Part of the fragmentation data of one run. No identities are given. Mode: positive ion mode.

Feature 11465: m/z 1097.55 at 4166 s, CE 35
high (30-100%)	935.32 773.36
mid (5-30%)	899.49 881.42 1061.44
low (0-5%)	1079.32 755.27 683.39 797.50 917.38 863.51 1043.80 815.59 977.24 651.46 535.38

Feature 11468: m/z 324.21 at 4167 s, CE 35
high (30-100%)	268.11
low (0-5%)	212.09 306.25

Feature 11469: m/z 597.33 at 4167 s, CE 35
high (30-100%)	579.30
mid (5-30%)	433.06 553.12 561.26 467.40 451.22 493.35 483.32 537.32 425.33 539.44 434.62 523.49 465.44 351.20 439.28 567.56 455.26 485.43 383.24 510.18 554.20 588.48 453.08
low (0-5%)	267.43 240.13 435.52 329.17

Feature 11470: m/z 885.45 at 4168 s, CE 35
high (30-100%)	723.45
mid (5-30%)	633.48 705.30 849.42
low (0-5%)	601.39 722.82 831.36 795.32 765.45 632.72 687.33 729.46 867.51 747.49 813.47 821.04 307.36

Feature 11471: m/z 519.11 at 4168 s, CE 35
high (30-100%)	271.13
mid (5-30%)	433.13
low (0-5%)	501.06 475.26 474.63 443.29

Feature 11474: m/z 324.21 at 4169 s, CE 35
high (30-100%)	268.12
low (0-5%)	212.08

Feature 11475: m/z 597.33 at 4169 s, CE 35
high (30-100%)	579.16 433.04 537.36 553.02
mid (5-30%)	511.30 249.12 567.12 509.16 389.06 301.39 435.41 539.36 462.16 425.29 321.13 535.16 283.39 479.43 339.09 551.08 325.09 309.24 560.12 175.18 281.29 201.21 305.17 464.89

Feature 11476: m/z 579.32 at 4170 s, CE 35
high (30-100%)	561.23 395.25 367.21 543.35 435.40
mid (5-30%)	241.25 275.21 339.35 451.31 525.31 311.29 267.08 285.21 501.26 417.25 269.10 321.35 519.32 333.38 303.16 377.21 459.33 433.27 407.22 195.14 534.64 183.00 461.18

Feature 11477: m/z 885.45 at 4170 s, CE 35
high (30-100%)	723.31
mid (5-30%)	633.28 705.30 795.52
low (0-5%)	849.56 831.60 601.52 867.48 643.45 599.39 813.54 765.34 747.63 825.46 687.28 367.16

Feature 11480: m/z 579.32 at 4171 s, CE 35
high (30-100%)	561.38 339.22 367.21 543.22
mid (5-30%)	435.38 321.23 395.10 525.42 505.34 267.26 311.23 292.96 349.21 515.47 285.23 275.15 501.30 239.12 534.44 269.36 303.41 519.39 337.34 410.74 531.67 487.38 417.37 295.26

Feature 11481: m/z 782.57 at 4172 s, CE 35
high (30-100%)	635.44 620.39 325.49 750.14 491.18 764.66 623.14 481.02 653.07 710.29 736.64 782.20 722.05
mid (5-30%)	256.14 520.04 405.97 397.21 482.82 708.56 774.24 503.01 732.34 679.20 520.66 283.15 601.23 539.12 411.54

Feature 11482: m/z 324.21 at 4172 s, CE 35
high (30-100%)	268.11
low (0-5%)	212.03 306.08

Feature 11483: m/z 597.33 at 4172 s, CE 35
high (30-100%)	579.27 433.12 537.29 553.17
mid (5-30%)	547.57 376.95 435.47 463.15 383.25 323.14 467.14 424.98 509.23 340.06 309.38 351.49 554.11 415.18 409.29 549.26 347.95 255.27 278.06 453.23 388.94 247.23 418.92 465.12

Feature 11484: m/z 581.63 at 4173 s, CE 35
high (30-100%)	545.76 523.43 545.13 287.15 479.47 269.16 521.25 564.28 311.21 563.06 507.47 493.31 449.30 211.23 271.23 537.31 483.40 527.44 304.97 379.17 308.28 381.00 549.51 416.60 252.95 551.01 399.19
mid (5-30%)	411.61

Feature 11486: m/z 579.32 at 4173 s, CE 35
high (30-100%)	561.24 543.24 367.14 339.13 267.21 435.32 395.16
mid (5-30%)	257.06 451.16 525.29 311.25 321.28 505.15 501.25 349.26 239.13 269.34 487.41 469.13 283.29 285.19 377.12 507.28 463.23 459.49 195.08 359.36 293.20

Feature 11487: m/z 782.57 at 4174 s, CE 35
high (30-100%)	747.12 620.38 502.37 593.36 765.08 433.40 764.29 745.43 467.47 329.02
mid (5-30%)	552.45 521.54 495.94 722.22 422.41 750.02 403.28 719.12 349.30 367.46 381.39 608.58 413.41 708.99 520.63 706.39 469.06 273.43

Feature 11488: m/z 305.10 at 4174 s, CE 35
high (30-100%)	203.01
low (0-5%)	287.17

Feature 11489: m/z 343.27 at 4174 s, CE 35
high (30-100%)	325.23
mid (5-30%)	314.31
low (0-5%)	307.32 247.32 315.48

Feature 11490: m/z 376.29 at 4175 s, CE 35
high (30-100%)	358.25 359.27
mid (5-30%)	313.29 340.83 335.04 123.12 208.16 367.27 112.79 344.91 275.37 298.12 149.85 244.07 223.21 294.84 283.14 255.31
low (0-5%)	290.37 277.41 286.64 332.98 347.17 172.96 183.10 303.36 349.62 325.23

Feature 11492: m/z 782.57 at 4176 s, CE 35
high (30-100%)	521.42 724.87 520.36 663.71 727.97 619.96 764.84 502.41 738.43 722.02 456.96 602.21 313.41 765.52 581.64
mid (5-30%)	395.05 551.15 436.27 403.17 697.02 458.31 225.04 648.12 746.88 647.15 507.25 650.36 739.41

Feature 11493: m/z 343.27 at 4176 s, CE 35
high (30-100%)	325.22
low (0-5%)	314.31 307.30 315.41

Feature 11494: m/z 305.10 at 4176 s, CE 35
high (30-100%)	203.00
low (0-5%)	287.15

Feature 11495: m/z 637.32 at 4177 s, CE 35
high (30-100%)	425.21 453.21
low (0-5%)	426.26 454.21 618.96 475.22 593.26 505.19 457.31 301.33 525.22

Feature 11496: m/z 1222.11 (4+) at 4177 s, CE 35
high (30-100%)	1089.94 1221.86 990.05 1274.03
mid (5-30%)	1491.26 877.72 977.72 1091.07 1327.90 990.88 1465.40 616.39 1274.82 1059.53 442.06 858.28 1409.53
low (0-5%)	983.36 865.31 1487.85 866.44 653.50 773.68 1818.18 1263.62 413.37 835.73 958.00

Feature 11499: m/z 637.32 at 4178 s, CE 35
high (30-100%)	425.22 453.30
low (0-5%)	301.17 454.39 426.26 619.31 601.26 475.35

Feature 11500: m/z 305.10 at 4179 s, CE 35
high (30-100%)	202.99
low (0-5%)	287.06

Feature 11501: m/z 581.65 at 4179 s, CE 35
high (30-100%)	563.28 545.19 535.12 564.36 527.42
mid (5-30%)	548.87 252.18 407.36 545.97 353.81 537.13 394.64 423.09 547.17 453.44 223.40 558.21 521.16 551.57 341.37 287.06 345.43 295.12 267.14 538.18 397.61 277.25 464.27

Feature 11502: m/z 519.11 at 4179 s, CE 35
high (30-100%)	271.07
mid (5-30%)	433.17
low (0-5%)	501.14 475.10 500.16 472.51

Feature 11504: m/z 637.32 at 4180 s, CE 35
high (30-100%)	425.26 453.28
low (0-5%)	454.34 426.29 619.25 301.05 475.33 507.13 505.12

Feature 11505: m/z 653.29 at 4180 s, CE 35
high (30-100%)	521.11 270.97 272.06 273.19 441.24
mid (5-30%)	519.32 634.94 435.06 520.25 453.11 497.05 567.11
low (0-5%)	355.24 609.06 349.18 593.38 399.07 475.60 635.90 401.13 409.30 419.38 559.64 385.20 224.34 345.98 310.95 436.91

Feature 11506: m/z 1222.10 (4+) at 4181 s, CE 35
high (30-100%)	1222.16 1090.04 1442.34 1485.84 1408.58 878.17 990.01 1491.74
mid (5-30%)	1090.79 1275.48 1197.58 1452.37 1367.22 878.86 818.36 777.69 1046.63 912.48 766.71 991.16 1063.57 566.61 656.13 1385.44 1356.09 1061.28 1048.69 1735.74

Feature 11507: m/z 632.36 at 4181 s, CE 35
high (30-100%)	580.29 436.32
mid (5-30%)	435.33 601.23 418.38 615.15 598.07
low (0-5%)	417.37 487.05 289.03 271.19 399.31 552.29 572.58 325.98 311.25 368.81 499.58 222.93 427.10 286.55 548.84 405.33 595.33 211.10 616.51 470.11 498.92

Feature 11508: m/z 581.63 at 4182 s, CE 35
high (30-100%)	545.75 563.23 477.63 564.40 446.44 449.16 397.27
mid (5-30%)	537.01 521.39 396.45 287.26 437.25 535.15 503.92 251.03 337.38 524.01 551.41 229.17 239.18 297.12 507.53 275.84 294.05 341.21 470.98 417.00 438.45

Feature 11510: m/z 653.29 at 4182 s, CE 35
high (30-100%)	521.13 271.04 272.06 273.09
mid (5-30%)	635.06 441.26 519.99 567.22 469.14 635.69 539.27 619.34 561.39 617.31 622.42
low (0-5%)	308.60 425.34 223.05 518.81 625.60 422.61 565.13 593.56 608.97 434.90 424.28 495.34 482.74

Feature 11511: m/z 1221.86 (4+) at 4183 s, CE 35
high (30-100%)	1222.02 1089.97 1491.23 990.00
mid (5-30%)	1268.31 1408.61 1091.18 667.32 766.05 977.91 878.05 1121.11 989.25 1274.33 890.25 1177.95 1167.43 1492.67 1371.24 567.07 472.07
low (0-5%)	1060.77 569.09 1082.49 1887.88 1703.12 1275.93 644.31

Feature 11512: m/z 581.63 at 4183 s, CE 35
high (30-100%)	563.26 521.32 545.45
mid (5-30%)	564.35 546.15 397.42 417.28 395.06 507.31 489.83 381.26 295.22 493.65 353.55 499.70 449.01 339.11 527.52 286.20 435.62 368.50 323.11 440.24 523.36 501.43 241.12 505.23 537.48

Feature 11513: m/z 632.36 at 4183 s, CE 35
high (30-100%)	580.34 436.36 435.53
mid (5-30%)	418.30 615.19 601.30
low (0-5%)	417.43 552.11 598.24 503.34 575.18 459.34 597.35 499.12 600.37 603.15 348.25 383.35 505.34 389.24 271.11 599.54 502.46 545.25 447.45 293.33 539.33 632.74

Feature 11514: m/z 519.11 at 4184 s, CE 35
high (30-100%)	271.07
mid (5-30%)	433.09
low (0-5%)	501.04 475.08

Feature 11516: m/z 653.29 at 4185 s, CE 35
high (30-100%)	521.07 271.05 272.17 273.16 441.31
mid (5-30%)	635.32 519.98 609.24 519.26 533.97 351.28 511.45 467.67 481.21 465.46
low (0-5%)	595.41 439.48 447.45 367.17 435.30 567.07 225.31 315.03 425.47 433.92 481.87 487.24 629.62

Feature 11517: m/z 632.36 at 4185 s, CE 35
high (30-100%)	580.26 436.42
mid (5-30%)	435.31 418.31 615.13 601.42 597.47
low (0-5%)	589.29 600.79 552.51 371.38 568.22 544.35 570.79 333.54 497.19 557.24 573.46 542.64 417.07 359.57 598.14 327.15 580.93 471.37 453.25 519.36 605.28

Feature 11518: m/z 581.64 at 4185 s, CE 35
high (30-100%)	563.35 545.76 564.32
mid (5-30%)	405.41 409.45 367.20 537.26 335.18 499.96 562.63 507.55 397.23 399.27 572.69 241.27 257.31 313.28 437.35 493.26 543.41 461.39 299.25 268.18 311.33 395.23 434.43 423.19 421.40

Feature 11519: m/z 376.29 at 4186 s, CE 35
high (30-100%)	358.15 358.97 340.24 341.21 313.20 294.26 359.63 319.16
mid (5-30%)	275.19 123.18 335.57 295.29 345.26 266.92 361.26 261.38 119.00 334.42 299.29 178.96 269.46 368.19 268.48 333.32 263.25 286.95 282.10 330.35

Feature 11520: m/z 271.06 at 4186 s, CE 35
high (30-100%)	271.07 253.06 203.07
mid (5-30%)	153.04 252.29 224.98 229.09 243.18 255.94 223.16 193.17 187.13 145.00 242.08
low (0-5%)	171.19 154.08 163.13 119.05 146.98 227.08 213.12 183.10 185.02 196.87 95.02 173.17 241.13 188.96

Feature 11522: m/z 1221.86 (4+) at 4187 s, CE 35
high (30-100%)	1089.99 1485.38 1408.27 989.99 765.91 1221.84 1491.35 1090.92
mid (5-30%)	977.98 746.21 1448.53 1595.67 890.15 1487.44 1519.65 1474.32 846.27 1263.04 778.23 653.99 858.39 971.30 1061.55 412.17 1492.96 1486.80
low (0-5%)	563.42 1760.11

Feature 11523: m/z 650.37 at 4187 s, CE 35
high (30-100%)	631.99 271.09 579.29
mid (5-30%)	633.13 519.15 604.03 618.32 560.44 272.28 590.23 584.13 517.92 564.85 412.34 620.25 481.27 562.23 475.10 381.47 332.98 239.03 224.89 615.12 500.99 327.15 364.77 260.12 594.45

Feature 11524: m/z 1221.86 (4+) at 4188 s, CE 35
high (30-100%)	1089.93 978.95
mid (5-30%)	1221.62 989.98 1490.88 1222.22 1113.90 978.07 1441.90 1407.89 878.15 778.95 1073.34 991.12 1062.69 867.01 1491.68 1091.10 766.79 1175.94 890.65 858.12 1486.84 549.47 654.00 811.82 1186.16
low (0-5%)	1149.57

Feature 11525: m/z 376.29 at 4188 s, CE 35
high (30-100%)	340.92 358.26 359.31 344.94 330.30
mid (5-30%)	180.90 284.29 221.31 127.04 121.20 332.16 367.19 355.70 209.16 334.90 179.17 203.14 362.02 328.42 204.61 341.69 228.12 189.28 232.10 261.10 207.07 269.00 312.22

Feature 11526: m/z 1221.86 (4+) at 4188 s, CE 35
high (30-100%)	1485.87 1221.92 1491.98 1275.15 990.87 1089.94 1090.88
mid (5-30%)	1443.10 1092.25 1272.97 880.15 990.16 1409.39 1041.43 879.25 1835.94 1269.57 422.11 867.70 1265.45 959.12 1716.13 646.29 1389.61 935.49 1480.03 340.31 1756.53

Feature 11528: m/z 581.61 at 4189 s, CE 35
high (30-100%)	563.33 537.23 437.32 521.32 559.96 507.41 340.29
mid (5-30%)	453.25 564.19 287.11 368.26 535.39 451.47 523.42 268.11 356.25 509.86 397.04 401.18 351.03 321.11 550.04 341.36 398.86 435.42 489.48 536.38 281.12

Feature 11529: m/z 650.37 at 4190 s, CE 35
high (30-100%)	271.17 519.08
mid (5-30%)	632.08 631.38 579.35 606.99
low (0-5%)	515.25 604.35 501.20 581.96 337.16 622.61 272.11 403.12 381.07 409.04 565.28 584.25 340.55 387.32 235.10 528.35 620.10 470.12 334.42 592.24 595.07 563.36

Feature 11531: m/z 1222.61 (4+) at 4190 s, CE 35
high (30-100%)	1491.95 1485.81 1090.05 1176.65 878.87 1284.85
mid (5-30%)	778.21 890.05 1486.92 1064.30 1167.09 743.34 545.01 777.59 1283.98 989.89 911.39 1909.84 990.86 857.90 1654.75 755.00 1567.94 876.32 414.24 1684.42 1098.31 1292.82

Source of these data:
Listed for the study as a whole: Petroselinum crispum, blank sample
Acquired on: LTQ-FT (Thermo Fisher Scientific)
Sample: cultivar: Paramount; tissue: shoot; organism: Petroselinum crispum; treatment: greenhouse grown, 15N labeled
Title: LC-MS analysis of parsley
